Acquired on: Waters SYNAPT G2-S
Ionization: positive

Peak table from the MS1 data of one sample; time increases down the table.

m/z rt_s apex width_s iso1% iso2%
169.133 1085 1.4e2 15 - -
170.066 1085 1.4e2 12 - -
214.953 1086 2.8e2 22 - -
526.010 1086 2.7e2 10 - -
836.224 1086 1.8e2 8 - -
146.165 1086 1.4e2 8 - -
325.010 1087 3.9e2 28 - -
731.129 1087 3.6e2 22 - -
283.000 1087 3.4e2 11 - -
302.021 1087 3.1e2 14 - -
547.001 1087 3.1e2 9 - -
327.005 1087 3.0e2 22 - -
360.954 1087 2.7e2 20 - -
329.005 1087 2.7e2 10 - -
100.972 1087 1.6e2 49 - -
203.060 1088 2.0e2 13 - -
386.990 1088 1.5e2 20 - -
612.186 1089 2.1e2 18 - -
467.998 1089 1.6e2 36 - -
482.954 1089 1.6e2 7 - -
286.336 1089 1.5e2 22 - -
184.001 1090 3.3e2 13 - -
518.944 1090 2.9e2 11 - -
199.977 1090 2.0e2 8 - -
408.003 1090 1.9e2 21 - -
173.079 1090 1.7e2 27 - -
289.041 1090 1.6e2 12 - -
142.986 1090 1.5e2 9 - -
527.001 1091 2.8e2 7 - -
342.988 1091 2.7e2 12 - -
125.018 1091 2.0e2 8 - -
484.997 1091 1.6e2 16 - -
663.449 1091 1.5e2 5 - -
562.982 1091 1.4e2 7 - -
303.013 1091 1.4e2 8 - -
310.016 1091 1.4e2 12 - -
148.086 1091 1.3e2 24 - -
564.942 1091 1.3e2 13 - -
541.982 1091 1.3e2 16 - -
451.020 1092 3.8e2 51 - -
182.015 1092 2.7e2 6 - -
424.979 1092 2.0e2 5 - -
467.028 1092 1.7e2 9 - -
346.309 1092 1.7e2 32 - -
799.254 1092 1.4e2 10 - -
801.238 1092 1.2e2 20 - -
450.023 1093 3.0e2 19 - -
146.165 1093 2.2e2 5 - -
547.006 1093 2.1e2 6 - -
399.250 1093 1.8e2 20 - -
240.004 1093 1.7e2 14 - -
549.004 1093 1.6e2 13 - -
526.432 1093 1.5e2 7 - -
269.302 1093 1.5e2 11 - -
537.164 1093 1.4e2 21 - -
284.998 1093 1.4e2 19 - -
141.005 1093 1.3e2 8 - -
165.001 1093 1.3e2 44 - -
468.020 1094 2.2e2 7 - -
199.980 1094 2.0e2 5 - -
402.409 1094 1.7e2 7 - -
201.009 1094 1.6e2 9 - -
407.006 1096 2.8e2 9 - -
436.943 1096 2.6e2 20 - -
406.986 1096 2.3e2 15 - -
482.961 1096 2.3e2 11 - -
536.164 1096 2.1e2 14 - -
243.986 1096 1.9e2 12 - -
371.015 1096 1.9e2 20 - -
732.129 1096 1.8e2 8 - -
694.183 1096 1.6e2 14 - -
550.615 1096 1.5e2 9 - -
688.196 1096 1.3e2 17 - -
465.999 1097 4.3e2 58 - -
835.237 1097 3.8e2 6 - -
685.211 1097 3.0e2 11 - -
282.997 1097 2.9e2 21 - -
225.025 1097 2.7e2 12 - -
149.024 1097 2.3e2 31 - -
486.991 1097 2.0e2 8 - -
551.625 1097 1.9e2 16 - -
753.234 1097 1.9e2 7 - -
389.014 1098 3.5e2 69 - -
180.978 1098 3.5e2 16 - -
427.054 1098 2.9e2 15 - -
482.992 1098 1.6e2 9 - -
362.979 1098 1.5e2 9 - -
405.989 1099 2.9e2 15 - -
327.011 1099 2.7e2 16 - -
283.064 1099 2.2e2 10 - -
390.014 1099 2.2e2 22 - -
303.018 1099 2.1e2 22 - -
199.976 1099 2.0e2 5 - -
266.996 1099 2.0e2 8 - -
622.986 1099 1.7e2 36 - -
502.963 1099 1.5e2 4 - -
376.215 1099 1.2e2 10 - -
731.137 1100 2.4e2 15 - -
469.018 1100 2.2e2 22 - -
260.956 1100 2.1e2 13 - -
209.153 1100 1.6e2 16 - -
481.975 1101 3.6e2 18 - -
241.271 1101 3.4e2 35 - -
126.999 1101 2.3e2 15 - -
385.996 1101 2.3e2 36 - -
312.079 1101 2.2e2 10 - -
409.008 1101 2.1e2 23 - -
269.034 1101 2.0e2 23 - -
489.002 1101 1.9e2 13 - -
344.985 1101 1.5e2 13 - -
424.971 1101 1.3e2 14 - -
399.976 1102 4.2e2 9 - -
562.975 1102 2.8e2 19 - -
834.227 1102 2.8e2 12 - -
165.113 1102 2.0e2 32 - -
563.978 1102 1.8e2 21 - -
265.990 1102 1.5e2 23 - -
246.019 1102 1.5e2 17 - -
360.958 1103 2.6e2 6 - -
541.981 1103 2.0e2 14 - -
801.249 1103 1.4e2 8 - -
528.006 1103 1.4e2 16 - -
515.529 1104 3.8e2 10 - -
342.983 1104 2.7e2 7 - -
833.223 1104 2.5e2 7 - -
516.539 1104 1.9e2 15 - -
391.013 1104 1.7e2 6 - -
327.003 1104 1.6e2 8 - -
452.019 1104 1.4e2 10 - -
257.967 1105 4.3e2 55 - -
183.999 1105 4.0e2 9 - -
344.980 1105 2.9e2 19 - -
451.024 1105 2.8e2 14 - -
288.044 1105 2.8e2 16 - -
200.973 1105 2.6e2 10 - -
158.997 1105 1.2e2 13 - -
201.009 1107 2.2e2 15 - -
422.983 1107 1.9e2 11 - -
169.133 1107 1.6e2 22 - -
359.240 1107 1.6e2 26 - -
450.027 1108 3.7e2 5 - -
100.025 1108 3.6e2 36 - -
356.965 1108 2.5e2 16 - -
341.989 1108 2.3e2 22 - -
688.198 1108 2.0e2 22 - -
139.122 1108 1.8e2 17 - -
542.981 1108 1.8e2 12 - -
400.975 1109 3.3e2 24 - -
194.153 1109 2.9e2 61 - -
687.190 1109 2.4e2 13 - -
262.973 1109 2.3e2 9 - -
259.999 1109 2.1e2 14 - -
311.007 1109 1.5e2 8 - -
715.156 1109 1.4e2 7 - -
624.956 1109 1.4e2 12 - -
399.248 1109 1.4e2 6 - -
399.972 1110 4.0e2 6 - -
348.324 1110 2.3e2 16 - -
360.953 1110 2.0e2 11 - -
199.978 1110 1.8e2 17 - -
359.235 1110 1.6e2 16 - -
407.999 1110 1.6e2 10 - -
548.005 1110 1.4e2 6 - -
258.278 1110 1.3e2 15 - -
332.355 1110 1.3e2 9 - -
298.975 1110 1.2e2 12 - -
414.952 1111 3.8e2 19 - -
540.986 1111 3.7e2 34 - -
243.988 1111 2.8e2 14 - -
260.958 1111 2.8e2 10 - -
265.002 1111 2.4e2 9 - -
422.974 1111 2.4e2 7 - -
187.125 1111 2.3e2 25 - -
127.024 1111 2.2e2 11 - -
406.987 1111 2.0e2 5 - -
156.966 1111 1.9e2 45 - -
422.965 1111 1.8e2 8 - -
285.009 1111 1.7e2 19 - -
170.067 1111 1.6e2 24 - -
303.015 1111 1.6e2 13 - -
625.306 1111 1.5e2 17 - -
183.999 1112 3.2e2 15 - -
800.247 1112 2.6e2 21 - -
593.440 1112 2.0e2 9 - -
126.030 1112 1.8e2 6 - -
638.964 1112 1.8e2 25 - -
422.939 1112 1.7e2 14 - -
781.147 1112 1.5e2 14 - -
439.173 1112 1.5e2 10 - -
505.982 1112 1.2e2 12 - -
312.079 1112 1.2e2 15 - -
280.979 1113 2.3e2 39 - -
486.992 1113 1.7e2 22 - -
400.965 1113 1.6e2 13 - -
391.010 1113 1.2e2 9 - -
244.980 1114 3.8e2 7 - -
124.087 1114 3.0e2 19 - -
413.262 1114 2.3e2 10 - -
467.019 1114 2.2e2 23 - -
264.989 1114 1.9e2 22 - -
